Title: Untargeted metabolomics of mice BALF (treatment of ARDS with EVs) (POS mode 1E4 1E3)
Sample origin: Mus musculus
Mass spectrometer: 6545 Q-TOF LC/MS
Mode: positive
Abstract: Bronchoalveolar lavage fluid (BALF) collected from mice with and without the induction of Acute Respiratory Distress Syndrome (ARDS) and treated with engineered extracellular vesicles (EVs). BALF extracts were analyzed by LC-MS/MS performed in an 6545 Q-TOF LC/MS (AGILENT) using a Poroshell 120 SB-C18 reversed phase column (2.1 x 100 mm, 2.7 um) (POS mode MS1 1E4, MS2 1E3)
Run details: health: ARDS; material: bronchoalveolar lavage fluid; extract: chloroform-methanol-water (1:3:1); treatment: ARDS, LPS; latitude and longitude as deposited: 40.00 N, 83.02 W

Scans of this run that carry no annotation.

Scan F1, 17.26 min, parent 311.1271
big peaks (above 25% of base peak) | 142.9382 279.2177 311.1286
mid-size peaks (5-25%) | 69.0691 107.0457 165.0342 183.0088 237.0536
small peaks (below 5%) | 261.1214 309.1542

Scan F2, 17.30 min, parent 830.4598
big peaks (above 25% of base peak) | 104.1062 483.2505 542.3218
mid-size peaks (5-25%) | 543.3183 830.4568
small peaks (below 5%) | 88.0237

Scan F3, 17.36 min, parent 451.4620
big peaks (above 25% of base peak) | 451.4618
mid-size peaks (5-25%) | 283.1764
small peaks (below 5%) | 257.2675 284.1778 419.1295 419.1773 433.3025 433.3440 435.7077 437.1013

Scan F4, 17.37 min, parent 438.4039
big peaks (above 25% of base peak) | 187.0342 203.1095 406.8627 421.3499
mid-size peaks (5-25%) | 374.1042 382.3225 406.1192 421.3173 436.6802

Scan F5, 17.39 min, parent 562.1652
big peaks (above 25% of base peak) | 384.2420 562.1660
mid-size peaks (5-25%) | 60.0797 146.9852 184.0710 307.2716 316.9782 393.2644 503.2582 503.2927

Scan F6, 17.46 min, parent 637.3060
big peaks (above 25% of base peak) | 581.2438 637.3062
mid-size peaks (5-25%) | 57.0695 297.2402 337.0237 393.0864 525.1798

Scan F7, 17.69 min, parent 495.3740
big peaks (above 25% of base peak) | 495.3739
small peaks (below 5%) | 184.0702 267.1649 268.1624 381.7547 431.1942 449.3781 463.3499 478.3226 486.3235

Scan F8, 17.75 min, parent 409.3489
big peaks (above 25% of base peak) | 99.0608 100.9683 101.0408 113.0587 115.0570 129.0731 141.0727 267.1653 335.1676 355.2539

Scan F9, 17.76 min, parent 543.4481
big peaks (above 25% of base peak) | 511.3432 511.4211 543.4476
mid-size peaks (5-25%) | 479.3933
small peaks (below 5%) | 529.4284

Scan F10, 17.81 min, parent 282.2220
big peaks (above 25% of base peak) | 282.2215
mid-size peaks (5-25%) | 95.0853 251.1827
small peaks (below 5%) | 85.0426 133.0958 172.1735 250.0235 250.1753 266.0988 268.0971

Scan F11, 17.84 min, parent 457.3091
big peaks (above 25% of base peak) | 457.3036
mid-size peaks (5-25%) | 434.0873
small peaks (below 5%) | 309.2255 378.9464 409.7515 424.9556 425.1603 425.8972 438.4060 439.4170

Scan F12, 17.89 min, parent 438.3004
big peaks (above 25% of base peak) | 438.2996
small peaks (below 5%) | 239.1449 364.2574 365.2113 383.3341 406.2363 406.3140 407.2046 415.0899 421.3498

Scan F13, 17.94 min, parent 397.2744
big peaks (above 25% of base peak) | 186.2218 397.2726
mid-size peaks (5-25%) | 83.0581 84.9591 155.0027 164.0454 277.0938 327.0323 351.2594 365.1450

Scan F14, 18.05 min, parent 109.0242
big peaks (above 25% of base peak) | 76.9275 79.0127 84.9598 109.0237
mid-size peaks (5-25%) | 68.9803 92.9839 107.0051
small peaks (below 5%) | 84.9838

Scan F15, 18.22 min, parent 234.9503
big peaks (above 25% of base peak) | 209.9288 234.9509
mid-size peaks (5-25%) | 129.0170 172.9443 202.9919 203.0144 206.9765 216.9366 217.0047 228.0266

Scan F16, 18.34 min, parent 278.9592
big peaks (above 25% of base peak) | 214.9170 278.9622
mid-size peaks (5-25%) | 126.9445 167.0345 174.9606 242.9823 246.8640 246.8980 246.9401 247.0486

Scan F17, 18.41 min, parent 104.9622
big peaks (above 25% of base peak) | 57.9809 60.9867 72.9372 86.9548
mid-size peaks (5-25%) | 56.9423 58.9613 59.0307 73.9819 76.9298 80.9559

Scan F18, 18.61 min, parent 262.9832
big peaks (above 25% of base peak) | 84.9606 156.8891 186.8996 198.9391 212.9468
mid-size peaks (5-25%) | 124.9373 140.0950 198.9591 230.8888 244.9715

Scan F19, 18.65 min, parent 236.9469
big peaks (above 25% of base peak) | 204.8904 204.9630 218.9956 236.9483
mid-size peaks (5-25%) | 190.9673 201.0001 202.9246 204.9462 208.9337
small peaks (below 5%) | 218.9305

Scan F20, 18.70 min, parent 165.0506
big peaks (above 25% of base peak) | 56.9421 86.9518 88.9683 100.9311 117.0307
mid-size peaks (5-25%) | 68.9817 101.0095 102.9409 103.0143 132.9573

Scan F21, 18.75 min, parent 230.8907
big peaks (above 25% of base peak) | 84.9598 156.8887 166.9563 168.9679 180.9746 212.9429
mid-size peaks (5-25%) | 147.9564 166.9214 198.9799 212.9971

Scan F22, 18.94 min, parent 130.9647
big peaks (above 25% of base peak) | 84.9596 130.9643
mid-size peaks (5-25%) | 98.9562 102.9681 102.9963

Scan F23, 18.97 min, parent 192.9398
big peaks (above 25% of base peak) | 84.9590
mid-size peaks (5-25%) | 52.9375 67.9351 116.9623 128.9537 131.0081 132.9201 137.0821 160.9801 174.9086

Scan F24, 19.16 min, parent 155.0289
big peaks (above 25% of base peak) | 123.0032 136.9305 155.0284
mid-size peaks (5-25%) | 122.9289 137.0171
small peaks (below 5%) | 124.9653 136.9806

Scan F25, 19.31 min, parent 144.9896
big peaks (above 25% of base peak) | 84.9596 144.9917
mid-size peaks (5-25%) | 75.0036 81.0341 98.9854 100.9287 101.0071 116.9436 116.9568 126.9886

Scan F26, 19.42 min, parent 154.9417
big peaks (above 25% of base peak) | 122.9292 123.0024 136.9306
mid-size peaks (5-25%) | 126.9846 136.9549 136.9818 137.0196
small peaks (below 5%) | 108.9880

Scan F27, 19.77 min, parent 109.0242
big peaks (above 25% of base peak) | 79.0126 80.9913 109.0234
mid-size peaks (5-25%) | 77.0041 80.9299 80.9429 90.9772 107.0082
small peaks (below 5%) | 90.9496 107.0279

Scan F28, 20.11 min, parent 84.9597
big peaks (above 25% of base peak) | 84.9593
mid-size peaks (5-25%) | 56.9420 56.9633
small peaks (below 5%) | 57.0324

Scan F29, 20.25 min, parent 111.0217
big peaks (above 25% of base peak) | 93.0120 111.0195
mid-size peaks (5-25%) | 92.9460
small peaks (below 5%) | 92.9767

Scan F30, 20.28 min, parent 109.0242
big peaks (above 25% of base peak) | 79.0120 109.0240
mid-size peaks (5-25%) | 64.9770 80.9906 90.9779 100.9330
